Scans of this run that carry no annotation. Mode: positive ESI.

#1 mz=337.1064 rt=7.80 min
productMz <- c(83.0869, 164.8763, 169.9880, 172.1626, 187.0827, 255.0894, 271.9837, 298.3184, 307.1388, 319.2500, 321.2919, 335.1810, 335.2239, 337.1059)
relInt <- c(60, 63, 76, 53, 46, 70, 99, 70, 76, 63, 70, 63, 79, 1000)

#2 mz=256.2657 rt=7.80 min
productMz <- c(111.1117, 140.0662, 176.0540, 177.0092, 227.1467, 239.1437, 250.9785, 251.9060, 256.2646)
relInt <- c(111, 106, 49, 80, 71, 93, 84, 84, 1000)

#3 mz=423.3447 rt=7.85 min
productMz <- c(125.0012, 132.9990, 174.0299, 184.0772, 188.1125, 192.9608, 268.8173, 343.1993, 357.2314, 361.2045, 367.2194, 421.2725, 421.3135, 423.3501)
relInt <- c(93, 99, 81, 102, 93, 87, 81, 217, 90, 337, 93, 96, 102, 1000)

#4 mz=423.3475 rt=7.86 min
productMz <- c(147.0105, 184.0705, 192.9199, 262.2535, 341.2524, 343.1960, 345.1901, 361.2118, 363.1635, 377.1086, 385.0421, 402.7617, 421.2264, 423.3452)
relInt <- c(96, 228, 93, 93, 106, 378, 103, 269, 128, 90, 122, 109, 122, 1000)

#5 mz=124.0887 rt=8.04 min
productMz <- c(106.0262, 124.0884)
relInt <- c(128, 1000)

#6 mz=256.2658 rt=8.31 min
productMz <- c(83.0887, 115.9645, 137.1362, 160.1089, 220.1378, 233.9045, 234.9785, 235.8164, 237.0230, 247.0900, 251.9213, 256.2629)
relInt <- c(76, 76, 66, 90, 135, 62, 69, 66, 69, 111, 93, 1000)

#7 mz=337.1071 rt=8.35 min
productMz <- c(87.0434, 122.9388, 129.0710, 179.1772, 248.0185, 256.9053, 264.8276, 271.2039, 276.8744, 289.9443, 321.3212, 335.2552, 337.1069)
relInt <- c(97, 80, 62, 62, 59, 56, 69, 87, 97, 87, 66, 76, 1000)

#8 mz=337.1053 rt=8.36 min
productMz <- c(139.0458, 243.0516, 249.0366, 272.9274, 301.8112, 313.8447, 314.9120, 319.8789, 321.1267, 326.2260, 328.8660, 335.2263, 337.1054)
relInt <- c(65, 46, 50, 71, 65, 43, 59, 56, 68, 99, 77, 183, 1000)

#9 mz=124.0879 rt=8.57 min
productMz <- c(115.9731, 124.0886)
relInt <- c(303, 1000)

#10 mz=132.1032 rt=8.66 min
productMz <- c(83.9981, 86.0961, 98.0096, 101.0082, 111.0217, 112.0187, 113.0605, 115.9667, 121.0246, 129.0228, 132.1045)
relInt <- c(73, 521, 91, 73, 85, 110, 79, 186, 73, 70, 1000)

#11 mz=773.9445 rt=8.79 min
productMz <- c(184.0760, 186.0792, 204.0899, 264.2707, 274.0944, 292.1091, 366.1457, 385.2760, 386.2722, 389.3067, 392.2950, 635.5383, 637.5548, 770.5734)
relInt <- c(681, 323, 453, 696, 280, 272, 370, 1000, 329, 786, 379, 440, 374, 374)

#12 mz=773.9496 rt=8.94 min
productMz <- c(144.0659, 184.0774, 186.0747, 204.0894, 264.2707, 274.0924, 292.0978, 366.1410, 385.2767, 386.2823, 389.3050, 392.2931, 393.3063, 548.5439)
relInt <- c(219, 535, 365, 1000, 744, 468, 203, 751, 702, 302, 562, 254, 219, 395)

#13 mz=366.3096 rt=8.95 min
productMz <- c(86.0976, 116.1080, 125.0004, 136.1254, 152.0620, 184.0733, 224.1568, 225.1815, 264.2267, 264.2708, 284.2968, 357.3006, 357.7484, 357.8148)
relInt <- c(116, 41, 59, 46, 49, 1000, 42, 54, 63, 671, 53, 351, 41, 58)

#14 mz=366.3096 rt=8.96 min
productMz <- c(85.1007, 86.0962, 97.0998, 184.0747, 185.0784, 264.2727, 265.2729, 265.3025, 267.2775, 268.2665, 273.2152, 357.3053, 357.8100, 358.3121)
relInt <- c(45, 90, 38, 1000, 115, 740, 197, 46, 35, 46, 52, 456, 249, 35)

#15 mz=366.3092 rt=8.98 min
productMz <- c(82.0636, 86.0978, 123.1225, 125.0016, 184.0747, 185.0667, 185.0884, 191.1179, 264.2322, 264.2696, 265.2720, 357.3076, 357.8058, 358.3093)
relInt <- c(64, 41, 41, 36, 1000, 38, 32, 31, 41, 906, 168, 256, 203, 59)

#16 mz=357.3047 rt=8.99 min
productMz <- c(95.0828, 125.0012, 140.9877, 184.0506, 184.0749, 185.0812, 264.2725, 284.2980, 312.3015, 312.8868, 334.8820, 355.2307, 355.2839, 355.3228)
relInt <- c(59, 62, 68, 207, 1000, 110, 572, 136, 79, 62, 59, 65, 147, 96)

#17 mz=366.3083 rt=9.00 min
productMz <- c(97.0321, 98.1054, 124.9997, 179.1440, 184.0752, 185.1128, 264.2411, 264.2710, 265.2713, 266.2884, 267.2798, 284.2538, 357.3033, 357.8038)
relInt <- c(36, 45, 46, 29, 1000, 33, 97, 649, 215, 31, 26, 26, 256, 37)

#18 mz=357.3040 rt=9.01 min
productMz <- c(97.1027, 115.9642, 184.0764, 264.2671, 265.2744, 284.2909, 291.1261, 292.3018, 331.1014, 332.8670, 355.0376, 355.2905, 355.3169, 357.3035)
relInt <- c(99, 107, 1000, 958, 160, 92, 111, 103, 69, 73, 80, 80, 76, 275)

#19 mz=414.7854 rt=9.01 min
productMz <- c(93.0691, 184.0745, 222.0439, 316.8516, 386.0140, 386.2707, 392.7695, 394.2736, 403.2758, 403.7701, 404.7787, 405.2725, 406.1906, 413.2625)
relInt <- c(147, 1000, 165, 126, 129, 159, 177, 547, 580, 197, 121, 159, 147, 197)

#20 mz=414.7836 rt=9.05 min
productMz <- c(184.0755, 185.0779, 357.7432, 385.2690, 386.7738, 393.2703, 394.2687, 394.2843, 395.7690, 401.7820, 403.2699, 403.7484, 404.2695, 404.7719)
relInt <- c(782, 156, 143, 202, 197, 137, 148, 164, 205, 202, 1000, 140, 251, 175)

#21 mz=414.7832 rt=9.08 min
productMz <- c(184.0164, 184.0751, 264.2697, 296.1623, 339.2271, 385.2627, 392.7704, 394.2758, 395.2741, 403.2799, 403.7729, 404.2684, 405.7739, 414.7834)
relInt <- c(142, 1000, 147, 147, 147, 150, 123, 155, 210, 341, 210, 197, 184, 129)

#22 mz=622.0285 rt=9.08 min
productMz <- c(77.0595, 243.9382, 269.9535, 274.0845, 287.9560, 331.9580, 351.9607, 416.9690, 475.9932, 540.0107, 558.0226, 559.0223, 619.3605, 622.0274)
relInt <- c(33, 50, 36, 43, 36, 59, 64, 42, 50, 131, 56, 35, 133, 1000)

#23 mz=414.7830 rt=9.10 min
productMz <- c(109.1013, 125.0010, 184.0753, 217.0374, 270.0198, 293.1585, 385.2678, 393.2846, 394.2790, 394.7666, 395.2609, 403.2745, 403.7811, 404.2751)
relInt <- c(121, 275, 1000, 116, 127, 143, 259, 124, 402, 196, 132, 896, 127, 168)

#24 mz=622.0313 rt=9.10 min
productMz <- c(87.0464, 146.0956, 167.0363, 245.9376, 246.9229, 264.2703, 274.0862, 288.9352, 451.3841, 540.0052, 558.0226, 619.3643, 620.3817, 622.0273)
relInt <- c(57, 47, 55, 37, 50, 49, 36, 42, 37, 83, 44, 102, 75, 1000)

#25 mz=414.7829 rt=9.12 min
productMz <- c(110.1048, 184.0753, 190.0183, 293.1515, 294.1413, 386.2698, 394.2781, 394.7696, 395.2701, 395.7381, 403.2750, 403.7755, 404.2733, 414.7845)
relInt <- c(108, 949, 152, 104, 110, 155, 161, 119, 219, 124, 1000, 230, 461, 135)

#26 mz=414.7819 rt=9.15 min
productMz <- c(184.0735, 189.9144, 385.2651, 385.7622, 386.2654, 394.2701, 394.7597, 396.2720, 402.2692, 403.2683, 403.7826, 404.2285, 404.2726, 413.2666)
relInt <- c(1000, 105, 135, 128, 82, 368, 213, 93, 137, 659, 97, 103, 122, 680)

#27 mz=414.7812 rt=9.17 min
productMz <- c(184.0759, 258.0059, 293.1447, 385.2593, 385.7656, 392.7677, 395.2673, 401.7742, 403.2744, 403.7787, 404.2767, 405.3569, 412.7590, 413.2643)
relInt <- c(664, 89, 93, 95, 159, 145, 153, 153, 1000, 229, 290, 89, 99, 727)

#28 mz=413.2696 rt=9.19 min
productMz <- c(180.0344, 184.0453, 184.0778, 189.0200, 337.2073, 385.2649, 391.7565, 394.2743, 395.2697, 395.4367, 403.2731, 403.7740, 404.2761, 413.2673)
relInt <- c(134, 125, 362, 123, 150, 281, 170, 624, 159, 125, 861, 273, 212, 1000)

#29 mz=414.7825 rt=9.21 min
productMz <- c(125.0009, 184.0771, 185.0772, 226.0602, 260.0106, 391.3483, 392.7788, 394.2662, 394.7702, 403.2743, 403.7775, 404.2809, 412.2737, 413.2686)
relInt <- c(188, 1000, 160, 123, 160, 104, 107, 220, 132, 697, 199, 213, 176, 667)

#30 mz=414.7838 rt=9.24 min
productMz <- c(125.0011, 184.0355, 184.0759, 250.0754, 251.1242, 385.2625, 394.2733, 394.7703, 401.7774, 403.2717, 403.7773, 404.2738, 404.7763, 413.2698)
relInt <- c(259, 150, 708, 153, 193, 316, 286, 206, 179, 1000, 495, 448, 223, 233)

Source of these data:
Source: Mus musculus
Acquired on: maXis
Material: brain
Treatment: poly I:C, Streptococcus
Data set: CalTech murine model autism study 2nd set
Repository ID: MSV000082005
